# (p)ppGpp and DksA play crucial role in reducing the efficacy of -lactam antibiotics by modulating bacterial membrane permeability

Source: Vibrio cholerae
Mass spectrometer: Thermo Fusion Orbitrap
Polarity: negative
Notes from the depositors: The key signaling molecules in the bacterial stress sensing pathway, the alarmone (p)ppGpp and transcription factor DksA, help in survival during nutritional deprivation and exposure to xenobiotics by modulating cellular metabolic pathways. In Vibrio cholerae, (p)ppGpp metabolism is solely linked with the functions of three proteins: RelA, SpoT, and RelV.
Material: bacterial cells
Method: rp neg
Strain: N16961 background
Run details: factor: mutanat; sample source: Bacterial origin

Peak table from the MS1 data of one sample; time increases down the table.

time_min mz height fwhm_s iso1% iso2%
8.23 317.0068 1.0e4 89 - -
8.23 292.0110 9.6e3 46 - -
8.23 304.9142 9.2e3 140 - -
8.23 229.0101 8.7e3 27 - -
8.23 302.9911 8.6e3 80 - -
8.23 193.0093 8.3e3 48 - -
8.23 213.0156 8.2e3 66 - -
8.23 142.9924 7.3e3 51 - -
8.23 193.0506 6.8e3 9 - -
8.23 239.0114 6.6e3 37 - -
8.23 103.0035 4.3e3 9 - -
8.26 271.0012 2.3e4 85 - -
8.26 207.0050 1.4e4 80 - -
8.26 408.8872 7.5e3 62 - -
8.26 329.0069 6.3e3 30 - -
8.26 321.9969 6.1e3 23 - -
8.29 418.9160 1.5e4 121 - -
8.29 282.9410 1.0e4 106 - -
8.29 508.8766 7.3e3 113 - -
8.29 305.0068 7.2e3 14 - -
8.29 169.0869 5.2e3 30 - -
8.32 301.0120 1.4e4 73 - -
8.32 334.9976 1.3e4 75 - -
8.32 91.0135 1.3e4 28 - -
8.32 257.0055 1.1e4 55 - -
8.32 291.9864 8.2e3 18 - -
8.32 331.0225 7.2e3 73 - -
8.32 214.9534 7.1e3 151 - -
8.32 447.1300 6.3e3 11 - -
8.32 279.8569 4.8e3 11 - -
8.35 381.0195 1.5e4 66 - -
8.35 411.8814 1.2e4 158 - -
8.35 168.0301 1.1e4 7 - -
8.35 91.2348 7.2e3 83 - -
8.35 198.9226 7.0e3 69 - -
8.35 205.0294 6.7e3 50 - -
8.35 278.9900 5.2e3 14 - -
8.38 309.9969 2.9e4 21 - -
8.38 293.0068 2.7e4 25 - -
8.38 208.9843 2.4e4 27 - -
8.38 255.0263 1.8e4 64 - -
8.38 205.0094 1.5e4 59 - -
8.38 170.9874 1.3e4 55 - -
8.38 282.9779 1.0e4 18 - -
8.38 325.9882 1.0e4 21 - -
8.38 361.0131 8.9e3 53 - -
8.38 521.8550 7.1e3 20 - -
8.40 204.9894 2.2e4 43 - -
8.40 243.1239 1.6e4 12 - -
8.40 261.0167 1.2e4 18 - -
8.40 90.9954 8.4e3 25 - -
8.40 307.0223 5.2e3 7 - -
8.43 171.1026 3.3e4 7 - -
8.43 304.9868 3.1e4 55 - -
8.43 190.9937 2.2e4 43 - -
8.43 175.9594 1.2e4 234 - -
8.43 427.0413 6.3e3 9 - -
8.46 327.9213 2.5e4 133 - -
8.46 174.0019 1.9e4 128 - -
8.46 582.8810 1.7e4 121 - -
8.46 90.9938 1.6e4 69 - -
8.46 272.9806 1.1e4 50 - -
8.46 277.9951 9.8e3 43 - -
8.46 424.9117 5.0e3 12 - -
8.49 319.0025 2.8e4 73 - -
8.49 255.9220 2.1e4 154 - -
8.49 91.0142 1.9e4 66 - -
8.49 186.9988 1.6e4 67 - -
8.49 185.0819 1.0e4 215 - -
8.49 337.0128 6.7e3 37 - -
8.49 146.9828 6.4e3 46 - -
8.52 250.9950 2.3e4 60 - -
8.52 274.9962 2.3e4 36 - -
8.52 333.0183 2.1e4 69 - -
8.52 227.0113 1.7e4 87 - -
8.52 436.8772 1.2e4 112 - -
8.52 352.9881 1.2e4 64 - -
8.52 170.8708 1.1e4 92 - -
8.52 486.9034 9.8e3 117 - -
8.52 367.9067 9.2e3 53 - -
8.52 387.1147 6.9e3 89 - -
8.55 164.9272 2.9e4 170 - -
8.55 514.8935 2.9e4 135 - -
8.55 268.9852 2.9e4 34 - -
8.55 309.0144 1.1e4 28 - -
8.58 446.9061 3.3e4 128 - -
8.58 306.9823 3.2e4 28 - -
8.58 447.1299 2.2e4 7 - -
8.58 307.0026 2.1e4 41 - -
8.58 236.9957 2.0e4 57 - -
8.58 243.0062 1.3e4 66 - -
8.58 233.0044 1.2e4 62 - -
8.58 342.0081 1.1e4 37 - -
8.58 327.9920 1.0e4 21 - -
8.58 354.0030 8.9e3 41 - -
8.58 227.9668 7.7e3 73 - -
8.58 447.9187 6.8e3 50 - -
8.58 146.9874 6.5e3 21 - -
8.61 300.9916 3.2e4 28 - -
8.61 288.9918 3.1e4 68 - -
8.61 323.9094 2.9e4 135 - -
8.61 174.9987 1.7e4 16 - -
8.61 271.0175 1.3e4 48 - -
8.61 371.9935 1.1e4 21 - -
8.61 408.8871 6.3e3 18 - -
8.64 152.0352 2.4e4 7 - -
8.64 319.0387 1.9e4 57 - -
8.64 325.0132 1.7e4 25 - -
8.64 321.0183 1.6e4 53 - -
8.64 195.0050 1.4e4 30 - -
8.64 148.9496 1.2e4 82 - -
8.64 281.0057 9.2e3 43 - -
8.64 363.0288 8.0e3 57 - -
8.64 317.8925 7.9e3 96 - -
8.64 248.9793 7.5e3 9 - -
8.64 225.0156 7.3e3 39 - -
8.67 395.9088 2.7e4 156 - -
8.67 269.0020 2.6e4 59 - -
8.67 278.9912 2.1e4 9 - -
8.67 300.9024 1.7e4 105 - -
8.67 253.0106 1.4e4 52 - -
8.67 315.0276 9.5e3 48 - -
8.67 364.8780 9.0e3 41 - -
8.67 257.9191 8.7e3 83 - -
8.67 274.9762 7.8e3 7 - -
8.67 155.0097 7.4e3 83 - -
8.67 217.0094 6.4e3 11 - -
8.70 242.9862 3.4e4 30 - -
8.70 362.9411 3.2e4 124 - -
8.70 369.0355 3.1e4 52 - -
8.70 260.9967 2.9e4 37 - -
8.70 294.9986 2.1e4 25 - -
8.70 263.0122 1.9e4 18 - -
8.70 365.0246 1.7e4 55 - -
8.70 265.0108 1.6e4 36 - -
8.70 379.9312 1.5e4 89 - -
8.70 296.8905 1.4e4 76 - -
8.70 531.8837 1.4e4 140 - -
8.70 605.8883 1.3e4 64 - -
8.70 650.8685 1.0e4 71 - -
8.70 599.8713 9.5e3 82 - -
8.70 386.0089 9.5e3 28 - -
8.70 301.0482 8.8e3 39 - -
8.70 343.9789 8.6e3 14 - -
8.70 347.0338 7.1e3 36 - -
8.73 383.0150 2.9e4 55 - -
8.73 324.9931 2.9e4 50 - -
8.73 327.0058 1.9e4 43 - -
8.73 463.8962 1.8e4 138 - -
8.73 299.9193 1.6e4 447 - -
8.73 311.9438 1.4e4 83 - -
8.73 384.8624 1.2e4 76 - -
8.73 114.9897 1.1e4 96 - -
8.73 249.0157 9.3e3 37 - -
8.73 369.0192 8.9e3 21 - -
8.76 339.0088 3.3e4 46 - -
8.76 311.0133 2.8e4 25 - -
8.76 252.9906 2.7e4 57 - -
8.76 286.9762 2.5e4 21 - -
8.76 218.9888 2.5e4 41 - -
8.76 215.9218 2.3e4 107 - -
8.76 202.9937 1.9e4 48 - -
8.76 343.0021 1.6e4 20 - -
8.76 342.0026 1.4e4 20 - -
8.76 219.0051 1.0e4 53 - -
8.76 234.9837 8.7e3 20 - -
8.79 289.0080 3.3e4 55 - -
8.79 327.9874 3.2e4 12 - -
8.79 292.9869 3.0e4 32 - -
8.79 353.0245 1.8e4 57 - -
8.79 232.9148 1.6e4 147 - -
8.79 269.0219 1.3e4 34 - -
8.79 300.9686 1.2e4 7 - -
8.79 335.0339 1.1e4 36 - -
8.79 328.9039 9.9e3 152 - -
8.79 228.9029 9.8e3 52 - -
8.79 299.0325 7.3e3 34 - -
8.82 257.0020 2.2e4 46 - -
8.82 543.2133 1.8e4 84 - -
8.82 366.9837 1.8e4 62 - -
8.82 368.8898 1.7e4 112 - -
8.82 351.0449 1.4e4 43 - -
8.82 200.9981 1.3e4 64 - -
8.82 393.8940 9.5e3 52 - -
8.82 440.8893 9.0e3 71 - -
8.85 354.9837 3.4e4 48 - -
8.85 394.8910 2.3e4 273 - -
8.85 391.8970 1.9e4 138 - -
8.85 285.0169 1.5e4 59 - -
8.85 313.1197 1.5e4 16 - -
8.85 224.9793 1.3e4 12 - -
8.85 352.9122 1.1e4 68 - -
8.85 403.9996 1.0e4 23 - -
8.85 377.0244 7.9e3 28 - -
8.88 520.9104 3.2e4 107 - -
8.88 212.9956 3.0e4 11 - -
8.88 303.0074 2.9e4 64 - -
8.88 223.0970 2.9e4 11 - -
8.88 415.0213 2.5e4 52 - -
8.88 463.0214 1.9e4 85 - -
